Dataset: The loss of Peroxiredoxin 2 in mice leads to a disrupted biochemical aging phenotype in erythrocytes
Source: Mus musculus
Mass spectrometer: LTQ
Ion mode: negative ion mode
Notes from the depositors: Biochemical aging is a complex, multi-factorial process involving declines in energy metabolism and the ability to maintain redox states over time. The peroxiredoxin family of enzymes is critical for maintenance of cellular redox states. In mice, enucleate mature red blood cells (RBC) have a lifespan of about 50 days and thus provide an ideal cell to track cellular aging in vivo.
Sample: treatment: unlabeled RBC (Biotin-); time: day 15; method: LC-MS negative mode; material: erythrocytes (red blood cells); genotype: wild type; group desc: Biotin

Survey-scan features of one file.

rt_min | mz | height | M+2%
6.06 | 278.3 | 1.8e4 | -
6.06 | 844.2 | 1.7e4 | -
6.07 | 832.7 | 1.1e5 | -
6.07 | 261.3 | 1.8e4 | -
6.08 | 596.0 | 2.9e4 | -
6.09 | 582.0 | 1.7e4 | -
6.10 | 183.2 | 2.4e4 | -
6.10 | 396.8 | 2.3e4 | -
6.10 | 791.5 | 1.8e4 | -
6.10 | 399.2 | 1.7e4 | -
6.10 | 833.6 | 7.7e4 | -
6.10 | 660.7 | 2.3e4 | -
6.10 | 885.0 | 1.7e4 | -
6.11 | 346.4 | 7.5e4 | -
6.11 | 560.6 | 2.2e4 | -
6.12 | 316.6 | 2.0e4 | -
6.13 | 831.7 | 1.5e5 | -
6.13 | 833.2 | 9.2e4 | -
6.13 | 884.0 | 3.2e4 | -
6.13 | 692.5 | 1.9e4 | -
6.13 | 373.4 | 1.7e4 | -
6.14 | 764.5 | 6.4e4 | -
6.14 | 648.7 | 5.0e4 | -
6.14 | 559.6 | 4.2e4 | -
6.14 | 790.6 | 2.5e4 | -
6.14 | 179.1 | 2.2e4 | -
6.16 | 831.2 | 4.5e4 | -
6.16 | 164.2 | 3.9e4 | -
6.16 | 465.4 | 1.4e5 | 11
6.16 | 526.7 | 4.2e4 | 12
6.16 | 835.9 | 1.9e4 | -
6.18 | 372.8 | 1.9e4 | -
6.19 | 832.1 | 3.5e5 | -
6.19 | 106.2 | 4.0e4 | -
6.19 | 722.5 | 2.5e4 | -
6.19 | 146.1 | 1.6e4 | -
6.19 | 831.7 | 2.1e5 | -
6.19 | 330.6 | 1.8e4 | -
6.19 | 804.9 | 1.7e4 | -
6.20 | 835.0 | 1.7e4 | -
